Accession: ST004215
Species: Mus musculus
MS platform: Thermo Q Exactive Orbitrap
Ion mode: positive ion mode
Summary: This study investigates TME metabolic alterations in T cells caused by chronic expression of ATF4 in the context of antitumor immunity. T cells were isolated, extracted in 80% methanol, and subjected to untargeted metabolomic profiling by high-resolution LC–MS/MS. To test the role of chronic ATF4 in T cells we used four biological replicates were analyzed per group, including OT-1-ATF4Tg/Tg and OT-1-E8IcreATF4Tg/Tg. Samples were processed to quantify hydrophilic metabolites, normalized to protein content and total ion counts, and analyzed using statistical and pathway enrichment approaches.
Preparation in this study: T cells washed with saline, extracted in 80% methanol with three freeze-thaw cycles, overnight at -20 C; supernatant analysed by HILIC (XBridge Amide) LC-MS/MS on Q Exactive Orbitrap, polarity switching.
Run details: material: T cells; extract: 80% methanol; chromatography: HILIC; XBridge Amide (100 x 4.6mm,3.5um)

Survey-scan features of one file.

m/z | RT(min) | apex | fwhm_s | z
168.0913 | 2.66 | 3.6e4 | 18 | -
655.3140 | 2.66 | 3.3e4 | 7 | -
136.0504 | 2.66 | 3.3e4 | 13 | -
187.0863 | 2.66 | 2.8e4 | 10 | -
178.1337 | 2.69 | 3.0e4 | 25 | -
83.0628 | 2.72 | 7.9e4 | 22 | -
673.3432 | 2.72 | 5.4e4 | 10 | -
168.1131 | 2.72 | 3.2e4 | 17 | -
406.2326 | 2.75 | 1.1e5 | 7 | -
494.3027 | 2.75 | 4.8e4 | 8 | -
118.1012 | 2.75 | 3.3e4 | 22 | -
508.3183 | 2.77 | 1.4e5 | 10 | 1
416.2670 | 2.77 | 1.0e5 | 7 | -
132.1141 | 2.77 | 8.8e4 | 28 | -
83.0635 | 2.77 | 5.9e4 | 15 | -
403.1098 | 2.77 | 5.9e4 | 8 | -
132.0609 | 2.77 | 5.3e4 | 25 | -
83.0517 | 2.77 | 3.2e4 | 54 | -
130.1228 | 2.77 | 2.8e4 | 12 | -
116.0706 | 2.80 | 7.2e5 | 12 | -
132.0970 | 2.80 | 6.4e5 | 50 | -
672.3412 | 2.80 | 1.2e5 | 15 | -
460.2933 | 2.80 | 8.0e4 | 7 | -
389.0943 | 2.80 | 6.2e4 | 8 | -
373.1204 | 2.80 | 5.5e4 | 7 | -
132.1199 | 2.83 | 1.5e5 | 15 | -
118.0823 | 2.83 | 1.3e5 | 27 | -
202.1225 | 2.83 | 3.0e4 | 22 | -
129.1023 | 2.86 | 7.8e5 | 18 | -
84.0637 | 2.86 | 4.5e5 | 251 | -
132.0847 | 2.86 | 1.7e5 | 28 | -
452.2556 | 2.86 | 8.5e4 | 7 | -
83.0630 | 2.86 | 6.4e4 | 13 | -
387.1939 | 2.86 | 3.9e4 | 7 | -
193.0972 | 2.86 | 3.4e4 | 22 | -
637.3020 | 2.89 | 8.6e5 | 7 | 1
695.3565 | 2.89 | 4.1e5 | 8 | 1
792.5725 | 2.89 | 2.7e5 | 10 | 1
659.2858 | 2.89 | 1.9e5 | 7 | 1
72.8129 | 2.89 | 1.5e5 | 7 | -
768.3976 | 2.89 | 1.4e5 | 7 | -
700.3117 | 2.89 | 1.2e5 | 7 | -
251.1501 | 2.89 | 7.7e4 | 107 | -
754.3816 | 2.89 | 5.8e4 | 7 | -
633.3489 | 2.89 | 5.4e4 | 8 | -
200.1110 | 2.89 | 3.1e4 | 8 | -
72.7014 | 2.91 | 2.8e5 | 8 | -
668.3103 | 2.91 | 1.9e5 | 7 | -
628.1932 | 2.91 | 1.5e5 | 7 | -
704.3303 | 2.91 | 1.3e5 | 13 | -
532.3541 | 2.91 | 7.1e4 | 10 | -
132.1433 | 2.91 | 5.0e4 | 17 | -
554.1751 | 2.94 | 4.0e5 | 8 | 1
480.1570 | 2.94 | 3.2e5 | 7 | -
583.3766 | 2.94 | 3.0e5 | 10 | 2
721.5051 | 2.94 | 2.4e5 | 10 | -
516.2432 | 2.94 | 1.8e5 | 7 | -
713.4195 | 2.94 | 1.7e5 | 7 | -
118.0828 | 2.94 | 1.3e5 | 10 | -
490.3443 | 2.94 | 1.1e5 | 7 | -
696.4726 | 2.94 | 4.1e4 | 8 | -
133.1009 | 2.94 | 2.9e4 | 8 | -
701.4079 | 2.97 | 2.6e5 | 13 | -
538.4443 | 3.00 | 5.2e5 | 8 | -
663.4517 | 3.00 | 3.6e5 | 13 | 1
368.3880 | 3.00 | 2.2e5 | 10 | -
312.3258 | 3.00 | 2.1e5 | 10 | -
75.6079 | 3.00 | 8.5e4 | 8 | -
441.7877 | 3.03 | 8.1e5 | 8 | 2
399.2499 | 3.03 | 8.1e5 | 7 | -
430.2434 | 3.03 | 6.9e5 | 7 | -
392.2536 | 3.03 | 5.8e5 | 7 | -
339.2021 | 3.03 | 4.2e5 | 7 | -
784.5302 | 3.03 | 3.8e5 | 7 | -
613.4380 | 3.03 | 3.3e5 | 8 | -
537.5357 | 3.03 | 3.1e5 | 13 | -
326.3049 | 3.03 | 2.6e5 | 7 | -
393.3729 | 3.03 | 2.6e5 | 10 | -
386.2082 | 3.03 | 2.4e5 | 7 | -
314.2691 | 3.03 | 2.0e5 | 10 | -
244.1908 | 3.03 | 8.1e4 | 15 | -
85.5036 | 3.05 | 7.4e5 | 5 | -
510.4877 | 3.05 | 5.2e5 | 8 | 1
350.3267 | 3.05 | 4.3e5 | 5 | -
85.5022 | 3.05 | 3.9e5 | 7 | -
764.5410 | 3.05 | 3.3e5 | 12 | -
536.5048 | 3.05 | 3.3e5 | 8 | -
792.5723 | 3.05 | 3.1e5 | 10 | -
421.3169 | 3.05 | 2.9e5 | 10 | -
401.3409 | 3.05 | 2.6e5 | 7 | -
361.2331 | 3.05 | 2.6e5 | 10 | -
788.5412 | 3.05 | 2.1e5 | 8 | -
286.2374 | 3.05 | 2.1e5 | 10 | -
790.5573 | 3.05 | 1.4e5 | 13 | -
524.5045 | 3.05 | 1.4e5 | 12 | -
61.0399 | 3.05 | 1.3e5 | 129 | -
610.5397 | 3.05 | 1.1e5 | 12 | -
84.0574 | 3.05 | 9.3e4 | 120 | -
94.0639 | 3.05 | 7.9e4 | 8 | -
394.3522 | 3.08 | 7.9e5 | 7 | -
